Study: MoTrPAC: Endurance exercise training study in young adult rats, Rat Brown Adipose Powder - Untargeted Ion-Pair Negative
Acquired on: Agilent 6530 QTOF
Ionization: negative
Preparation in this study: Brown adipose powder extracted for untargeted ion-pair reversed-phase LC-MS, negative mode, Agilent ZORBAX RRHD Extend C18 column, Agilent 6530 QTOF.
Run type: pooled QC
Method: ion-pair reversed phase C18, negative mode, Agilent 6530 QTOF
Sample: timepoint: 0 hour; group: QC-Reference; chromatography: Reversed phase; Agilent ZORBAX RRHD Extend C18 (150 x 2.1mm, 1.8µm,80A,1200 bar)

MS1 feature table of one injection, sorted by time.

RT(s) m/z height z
424 518.951 3.8e3 -
424 511.017 3.7e3 -
424 442.973 3.1e3 -
424 458.958 3.1e3 -
424 408.985 2.8e3 -
424 524.964 2.6e3 -
424 484.972 2.6e3 -
424 640.946 2.6e3 -
424 301.981 2.3e3 -
424 582.963 2.2e3 -
424 378.907 2.0e3 -
425 434.951 5.3e3 1
425 558.952 2.8e3 -
425 534.923 2.6e3 -
425 490.985 2.6e3 -
425 238.970 2.3e3 -
425 446.961 2.0e3 -
425 352.943 1.9e3 -
425 566.975 1.9e3 -
426 416.980 7.6e3 -
426 540.971 4.4e3 -
426 562.985 3.8e3 -
426 476.958 3.4e3 -
426 574.957 3.1e3 -
426 600.951 3.0e3 -
426 576.932 2.9e3 -
426 306.025 2.4e3 -
426 394.961 2.4e3 -
426 452.921 2.1e3 -
426 456.938 2.1e3 -
426 478.977 2.0e3 -
426 127.002 2.0e3 -
427 516.955 7.1e3 1
427 440.967 6.8e3 -
427 334.978 6.0e3 -
427 622.973 4.5e3 -
427 628.990 3.6e3 -
427 507.974 3.4e3 -
427 604.970 3.4e3 -
427 484.978 3.0e3 -
427 669.005 2.7e3 -
427 394.964 2.5e3 -
427 592.942 2.3e3 -
427 296.901 2.2e3 -
427 384.922 2.1e3 -
427 497.001 2.1e3 -
427 476.140 1.9e3 -
427 247.015 1.8e3 -
428 598.958 5.7e3 -
428 662.989 3.1e3 -
428 524.972 2.6e3 -
428 210.929 2.6e3 -
428 664.962 2.6e3 -
428 564.971 2.5e3 -
428 352.949 2.4e3 -
428 618.920 2.3e3 -
428 220.993 2.1e3 -
428 682.956 2.1e3 -
428 503.019 1.9e3 -
429 556.970 4.6e3 -
429 499.987 2.3e3 -
429 215.024 2.2e3 -
429 201.906 2.0e3 -
429 424.996 2.0e3 -
430 474.968 5.5e3 -
430 118.927 1.9e3 -
431 119.948 6.6e3 -
431 121.945 2.8e3 -
432 826.106 3.1e3 -
432 892.120 2.2e3 -
432 730.089 2.0e3 -
432 673.594 1.9e3 -
432 1027.132 1.8e3 -
432 829.082 1.8e3 -
433 698.078 7.1e3 1
433 576.031 6.7e3 1
433 726.042 6.6e3 -
433 601.077 5.5e3 2
433 638.022 5.4e3 -
433 802.031 5.4e3 1
433 954.614 5.2e3 2
433 820.091 3.2e3 -
433 1012.629 3.1e3 -
433 842.071 3.1e3 -
433 766.086 3.0e3 -
433 603.046 2.9e3 -
433 655.995 2.8e3 -
433 778.037 2.7e3 -
433 1023.618 2.5e3 2
433 962.596 2.2e3 2
433 924.073 2.2e3 -
433 800.023 2.1e3 -
433 932.631 2.0e3 -
433 965.605 2.0e3 2
433 816.032 2.0e3 -
433 1044.612 1.9e3 -
433 468.129 1.9e3 -
433 619.993 1.9e3 -
433 808.042 1.8e3 -
434 782.058 3.6e3 1
434 133.993 2.8e3 -
434 902.093 2.1e3 -
434 202.988 2.0e3 -
434 904.580 2.0e3 2
435 258.992 4.4e3 -
435 804.045 2.3e3 -
436 116.973 3.1e3 -
436 456.939 1.9e3 -
436 494.932 1.9e3 -
436 536.918 1.9e3 -
436 418.972 1.8e3 -
437 235.980 2.6e3 -
437 402.980 2.4e3 -
437 458.966 2.4e3 -
437 640.956 2.1e3 -
437 492.949 1.9e3 -
438 401.957 2.6e3 -
438 525.948 1.9e3 -
439 501.960 3.2e3 -
439 519.935 2.3e3 -
439 419.956 2.1e3 -
440 425.973 6.5e3 1
440 225.929 3.4e3 -
440 220.996 2.5e3 -
440 225.995 2.0e3 -
440 477.945 1.8e3 -
441 237.953 4.5e3 -
441 343.970 4.5e3 -
441 507.976 4.1e3 -
441 222.953 4.1e3 -
441 465.987 4.0e3 -
441 319.958 3.5e3 -
441 310.203 2.5e3 -
441 589.979 2.0e3 -
441 239.947 1.9e3 -
442 322.046 5.7e3 -
442 383.985 4.8e3 -
442 301.982 4.7e3 -
442 319.954 2.9e3 -
442 443.945 2.4e3 -
443 390.001 3.0e3 -
443 559.949 2.0e3 -
444 638.970 2.1e3 -
444 576.942 2.1e3 -
444 704.975 2.0e3 -
445 392.966 4.7e3 -
445 604.975 3.1e3 -
445 574.965 2.5e3 -
445 282.959 2.3e3 -
445 370.935 2.1e3 -
445 133.925 2.1e3 -
446 508.983 2.9e3 -
446 494.934 2.0e3 -
446 367.000 2.0e3 -
447 532.994 6.0e3 1
447 539.001 3.7e3 -
447 429.014 3.5e3 -
447 476.966 3.1e3 -
447 614.994 2.7e3 -
447 544.948 2.7e3 -
447 366.996 2.1e3 -
447 453.968 1.9e3 -
448 409.004 7.6e3 -
448 450.994 6.2e3 -
448 558.958 2.7e3 -
448 608.978 2.5e3 -
448 682.955 1.9e3 -
449 560.987 1.9e3 -
450 466.991 5.4e3 -
450 507.002 4.1e3 -
450 444.976 2.9e3 -
450 576.981 2.7e3 -
450 344.978 2.5e3 -
450 566.970 2.3e3 -
450 638.961 2.0e3 -
450 75.010 1.9e3 -
451 189.009 7.1e3 -
451 425.000 6.5e3 -
451 442.975 6.1e3 -
451 342.997 6.0e3 -
451 113.023 5.9e3 -
451 185.007 4.9e3 -
451 349.013 4.6e3 -
451 360.973 4.0e3 -
451 524.978 3.8e3 -
451 548.991 3.7e3 -
451 606.974 3.7e3 -
451 384.986 3.6e3 -
451 568.966 3.6e3 -
451 420.999 3.5e3 -
451 108.992 2.9e3 -
451 439.974 2.8e3 -
451 542.973 2.6e3 -
451 494.977 2.4e3 -
451 640.944 2.3e3 -
451 650.962 2.2e3 -
451 160.962 2.2e3 -
451 642.944 2.1e3 -
451 666.960 2.1e3 -
451 162.999 1.9e3 -
451 260.993 1.9e3 -
452 187.982 7.0e3 -
452 213.002 6.0e3 -
452 448.995 5.4e3 -
452 452.995 4.9e3 -
452 370.992 4.3e3 -
452 431.008 3.8e3 -
452 184.978 3.7e3 -
452 590.979 3.6e3 -
452 426.981 3.4e3 -
452 534.997 3.3e3 -
452 508.977 3.2e3 1
452 288.986 2.8e3 -
452 574.978 2.7e3 -
452 271.011 2.7e3 -
452 190.994 2.6e3 -
452 596.953 2.5e3 -
452 624.966 2.4e3 -
452 293.176 2.1e3 -
452 1024.003 1.9e3 -
453 197.008 7.1e3 -
453 464.996 4.9e3 -
453 339.004 4.9e3 -
453 377.007 4.6e3 -
453 333.018 4.1e3 -
453 115.998 3.8e3 -
453 476.104 3.7e3 -
453 218.990 3.6e3 -
453 443.012 3.4e3 -
453 460.108 2.4e3 -
453 405.002 2.2e3 -
453 435.087 2.1e3 -
453 554.970 2.0e3 -
454 327.002 6.9e3 -
454 229.013 5.0e3 -
454 491.003 4.9e3 -
454 415.019 4.6e3 -
454 432.113 4.1e3 -
454 311.016 4.1e3 -
454 368.990 3.8e3 -
454 366.957 2.7e3 -
454 361.013 2.5e3 -
454 251.015 2.1e3 -
454 476.141 2.1e3 -
454 247.974 2.1e3 -
454 262.972 2.0e3 -
455 173.014 3.9e3 -
455 526.979 3.2e3 -
455 582.957 2.1e3 -
456 484.986 2.1e3 -
457 392.141 2.2e3 -
457 464.015 2.1e3 -
457 410.987 2.1e3 -
457 402.978 2.0e3 -
458 456.996 6.2e3 -
458 558.957 3.1e3 -
458 460.191 2.8e3 -
458 292.991 2.8e3 -
458 572.992 2.4e3 -
458 374.930 2.3e3 -
458 499.985 2.1e3 -
458 201.906 1.9e3 -
458 199.024 1.9e3 -
458 216.855 1.8e3 -
459 580.987 7.0e3 1
459 176.989 5.8e3 -
459 482.984 4.7e3 -
459 215.186 4.5e3 -
459 538.997 4.0e3 -
459 218.007 3.8e3 -
459 358.956 2.8e3 -
459 119.036 2.5e3 -
459 282.960 2.5e3 -
459 128.950 2.4e3 -
459 574.968 2.3e3 -
459 300.985 2.2e3 -
459 582.965 2.1e3 -
459 621.000 2.1e3 -
459 220.997 2.1e3 -
459 656.966 2.0e3 -
459 501.967 2.0e3 -
459 710.995 1.9e3 -
460 546.990 4.9e3 -
460 258.993 4.3e3 -
460 472.147 3.4e3 -
460 534.929 2.5e3 -
460 484.977 2.5e3 -
460 341.999 2.4e3 -
460 277.182 2.4e3 -
460 664.964 2.4e3 -
460 638.972 2.2e3 -
460 593.020 2.1e3 -
460 210.928 2.1e3 -
460 492.959 2.0e3 -
460 722.947 2.0e3 -
460 370.937 1.9e3 -
460 450.981 1.9e3 -
460 618.921 1.9e3 -
460 520.955 1.9e3 -
461 390.144 5.0e3 -
461 604.974 3.6e3 -
461 662.990 3.2e3 -
461 490.988 3.1e3 -
461 142.022 2.8e3 -
461 578.165 2.4e3 -
461 359.029 2.3e3 -
461 526.961 2.0e3 -
461 349.050 1.9e3 -
461 202.988 1.8e3 -
462 469.030 7.8e3 -
462 372.172 6.9e3 -
462 540.972 4.1e3 -
462 215.923 3.9e3 -
462 429.015 3.4e3 -
462 1051.946 3.1e3 -
462 536.177 2.9e3 1
462 554.149 2.5e3 -
462 436.949 2.4e3 -
462 425.035 2.3e3 -
462 452.935 2.0e3 -
462 378.908 2.0e3 -
462 306.028 1.9e3 -
462 618.178 1.8e3 -
463 347.013 6.9e3 -
463 223.021 6.6e3 -
463 378.189 5.6e3 -
463 382.989 4.2e3 -
463 628.992 3.5e3 1
463 704.976 2.8e3 -
463 448.996 2.3e3 -
463 277.030 2.3e3 -
463 496.163 2.3e3 -
463 441.030 2.3e3 -
463 525.954 2.0e3 -
463 583.962 2.0e3 -
463 230.870 2.0e3 -
463 474.148 1.9e3 -
464 454.175 6.6e3 -
464 522.973 5.7e3 1
464 511.018 4.9e3 1
464 545.013 4.2e3 -
464 119.948 3.3e3 -
464 103.041 3.2e3 -
464 467.016 2.7e3 -
464 438.973 2.7e3 -
464 188.019 2.6e3 -
464 519.936 2.3e3 -
464 600.954 2.2e3 -
464 520.966 2.1e3 -
464 640.952 2.1e3 1
464 352.949 2.1e3 -
464 592.942 2.0e3 -
464 399.985 2.0e3 -
464 542.191 1.9e3 -
464 549.963 1.9e3 -
464 192.961 1.8e3 -
464 510.943 1.8e3 -
465 464.990 3.8e3 -
465 299.160 3.7e3 -
465 185.044 3.6e3 -
465 680.962 3.4e3 -
465 669.004 2.8e3 -
465 375.148 2.2e3 -
465 470.033 1.9e3 -
466 472.005 2.5e3 -
466 475.124 2.5e3 -
466 381.164 2.0e3 -
467 425.973 7.3e3 -
467 507.977 4.7e3 -
467 343.970 4.2e3 -
467 237.951 3.9e3 -
467 319.954 3.1e3 -
467 179.964 2.8e3 -
467 401.959 2.7e3 -
467 501.959 2.5e3 -
468 383.985 5.7e3 -
468 465.987 4.4e3 -
468 390.002 3.8e3 -
468 457.149 2.7e3 -
468 589.977 2.4e3 -
468 419.956 2.0e3 -
468 225.995 2.0e3 -
468 428.947 2.0e3 -
469 583.957 2.2e3 -
470 301.982 3.9e3 -
470 346.944 2.1e3 -
472 377.965 1.9e3 -
474 422.954 2.5e3 -
475 486.965 2.9e3 -
475 393.118 2.8e3 -
475 420.998 2.7e3 -
475 429.988 2.6e3 -
476 647.065 7.6e3 1
476 345.011 6.5e3 -
476 492.985 3.3e3 -
476 669.045 2.9e3 1
476 405.030 2.5e3 -
476 577.961 2.0e3 -
476 427.014 2.0e3 -
478 243.899 3.8e3 -
